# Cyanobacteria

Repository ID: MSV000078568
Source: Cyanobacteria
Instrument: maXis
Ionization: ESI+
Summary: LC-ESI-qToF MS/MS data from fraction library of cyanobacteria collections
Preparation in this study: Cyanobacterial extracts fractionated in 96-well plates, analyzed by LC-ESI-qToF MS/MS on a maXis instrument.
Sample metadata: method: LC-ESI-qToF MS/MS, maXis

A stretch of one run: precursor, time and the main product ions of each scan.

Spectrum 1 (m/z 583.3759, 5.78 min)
mz,intensity
581.4180,24
581.3633,29
581.3052,20
560.2443,28
559.2980,18
551.8177,19
540.1898,17
524.1525,20
497.2743,24
491.2626,19
477.2820,23
473.6722,21
443.1484,18
439.3880,20
424.3074,19
417.1815,20
394.3341,19
382.3245,19
381.3059,18
380.3135,100
363.1875,17
356.9201,20
341.1927,19
336.3211,24
325.1340,18
277.2193,20
259.0992,20
239.1422,20
227.9530,20
221.1077,17
170.1541,18
161.1255,20
157.0873,23
135.1185,22
116.0671,23
98.0992,17

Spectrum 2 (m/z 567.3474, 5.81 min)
mz,intensity
565.3660,27
565.3187,40
552.2387,32
535.1519,32
526.9170,27
491.5671,30
439.3827,40
413.1639,27
412.1817,32
409.2018,34
402.1126,29
382.3277,31
381.3138,70
380.3143,100
362.9238,27
358.2523,35
347.1543,42
324.1626,36
317.2039,36
305.8748,40
295.1754,27
277.9089,26
269.0545,29
255.9669,27
254.1239,38
247.2375,29
226.9542,29
214.1688,30
210.0626,28
190.0507,29
187.9608,28
173.0735,31
135.1183,28
133.9828,32
116.0688,55
96.9517,31

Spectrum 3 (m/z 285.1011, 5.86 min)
mz,intensity
283.1746,39
283.1444,43
283.0806,77
265.0876,40
261.1307,45
256.1135,40
245.1801,42
245.1396,35
245.0929,37
243.9199,35
243.1374,46
242.1611,35
241.1558,100
241.0910,48
225.9598,46
225.0664,36
224.1003,42
223.0946,39
217.2079,42
214.9179,36
210.1232,42
203.1446,53
202.1702,58
201.1530,76
188.1600,35
183.1796,40
176.0599,37
163.1448,54
158.0090,44
143.0894,53
141.1231,47
135.1137,38
133.1022,54
131.1011,39
121.0998,36
107.0836,34

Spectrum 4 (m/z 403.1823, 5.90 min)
mz,intensity
401.2262,100
400.2155,42
395.0768,30
388.2481,30
387.2498,77
386.2375,48
385.2336,66
372.2217,30
369.1685,32
363.0808,43
357.1866,32
356.7656,34
355.1901,31
341.2547,40
329.2401,42
327.2250,32
316.1573,32
309.1505,39
307.1875,30
274.1432,41
254.0949,47
241.1306,34
236.1390,43
234.1203,45
233.1125,38
220.1095,36
218.1329,35
211.0641,34
203.1101,32
199.1511,31
195.0995,55
187.0668,31
185.1071,31
163.1038,35
147.1132,30
121.1018,39

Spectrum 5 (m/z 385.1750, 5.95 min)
mz,intensity
383.2189,100
383.1006,75
369.1886,48
361.2491,45
357.2778,49
349.2822,46
345.2369,56
320.6795,61
320.0633,53
307.0942,57
297.1583,80
294.1680,45
289.8974,54
287.6826,75
271.0690,45
264.2623,53
261.1470,49
258.9042,45
258.1237,44
257.2230,56
240.1220,43
231.1307,60
228.1126,56
221.1642,51
215.0639,44
214.9180,43
209.1237,47
189.1303,52
188.0319,66
177.1574,54
173.0946,44
161.1307,47
137.0659,48
111.0420,64

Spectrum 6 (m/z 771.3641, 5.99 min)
mz,intensity
769.5142,41
768.5367,100
767.5246,52
751.4373,72
747.3650,71
737.1412,81
696.9030,88
678.3702,69
672.2637,74
657.2582,78
646.2102,74
564.7802,93
515.3310,76
489.8531,79
477.2697,67
463.8980,67
439.3915,76
430.9366,74
409.2345,60
371.6933,69
362.9227,66
356.4397,93
347.1621,71
339.2518,64
327.2404,71
318.2044,62
248.1584,67
244.9467,62
240.1066,66
173.0475,60

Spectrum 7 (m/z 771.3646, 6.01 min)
mz,intensity
769.5244,100
755.4755,94
752.5033,60
743.2095,62
705.8506,58
678.9405,60
613.4012,55
610.7971,57
602.2413,72
569.1057,55
521.1648,55
508.2411,57
489.1444,66
485.9636,57
437.7706,63
434.3096,69
422.8912,57
407.2967,57
380.3164,68
373.2370,60
357.1990,65
339.1346,55
329.1617,55
303.1564,63
289.0646,57
267.1197,68
265.2498,69
231.1005,66
230.1034,58
226.9511,58
213.1163,75
211.0763,58
201.0854,65
138.9617,62
117.0550,69
113.0513,60

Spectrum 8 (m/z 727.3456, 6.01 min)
mz,intensity
725.4993,72
724.3486,66
708.5704,58
707.5062,59
649.3500,59
649.0712,70
642.3618,59
641.3382,64
630.3007,64
587.9276,61
525.1971,78
497.3328,63
473.1231,77
465.9961,69
454.0767,69
439.4041,86
431.2754,58
429.1912,64
413.2493,61
386.9572,61
386.2491,86
381.3220,63
367.2034,58
364.9877,83
348.8919,83
339.2848,73
315.1946,64
307.1257,84
250.1780,61
247.2034,66
226.9631,94
215.1398,58
215.0990,58
173.0833,81
158.9685,70
119.0874,100

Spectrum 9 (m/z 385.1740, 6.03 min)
mz,intensity
383.2171,22
383.0994,100
383.0258,13
378.2743,9
377.2842,11
376.2299,11
366.9747,12
366.3004,9
365.2767,9
365.1530,11
355.0537,10
349.1410,12
344.1842,11
343.2362,12
343.1293,11
333.1229,11
315.1028,9
306.2755,12
303.1808,12
303.1253,9
302.1803,13
301.1765,20
269.0517,11
259.9876,10
258.1238,15
247.1346,9
234.1200,9
230.1004,10
217.1261,10
201.0291,9
187.1136,10
155.0889,11
137.9807,9
129.0634,11
115.0381,11
107.0529,10

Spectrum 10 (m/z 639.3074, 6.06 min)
mz,intensity
636.4559,58
636.2844,58
614.7276,52
600.8798,62
554.3549,68
474.2231,58
467.2254,51
453.2080,70
448.8977,52
440.8651,52
424.1279,58
411.7259,73
370.2696,69
349.9408,52
347.2326,90
323.0805,75
313.2794,100
295.1933,65
279.8465,90
274.1507,65
273.2158,69
257.1497,73
247.2722,55
225.0308,63
216.1099,54
215.9286,84
201.0403,52
200.9529,51
200.8937,86
199.0928,66
186.0862,56
166.8227,55
140.0639,59
119.0787,51
116.0733,62
95.0879,62

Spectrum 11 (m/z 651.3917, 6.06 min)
mz,intensity
649.4391,28
598.3560,30
571.3865,25
567.2940,37
544.7742,25
523.2200,33
506.1754,27
492.2695,41
487.1355,27
471.2467,26
440.3866,46
439.3863,47
435.1850,31
426.3517,28
423.1859,26
417.1700,34
381.3185,77
380.3123,100
353.0108,29
341.2668,33
338.2997,25
328.2419,27
325.1884,37
317.0980,29
306.9444,29
303.1565,25
273.1829,23
262.9960,35
243.1718,25
203.1420,29
189.1468,24
189.0757,25
135.1116,28
132.9853,30
116.0703,63
107.9668,25

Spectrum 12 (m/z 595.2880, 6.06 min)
mz,intensity
593.4551,100
593.3113,71
592.8687,66
543.2659,52
513.2235,54
502.1723,48
439.3842,49
426.2367,44
423.2719,47
418.2436,59
389.2425,54
386.2256,70
380.3221,53
376.2491,44
372.1615,53
352.2878,56
345.2481,51
343.1846,47
337.1369,54
331.1755,61
329.8408,56
272.0758,66
265.1073,44
243.1160,49
217.1554,53
192.0200,47
186.0917,56
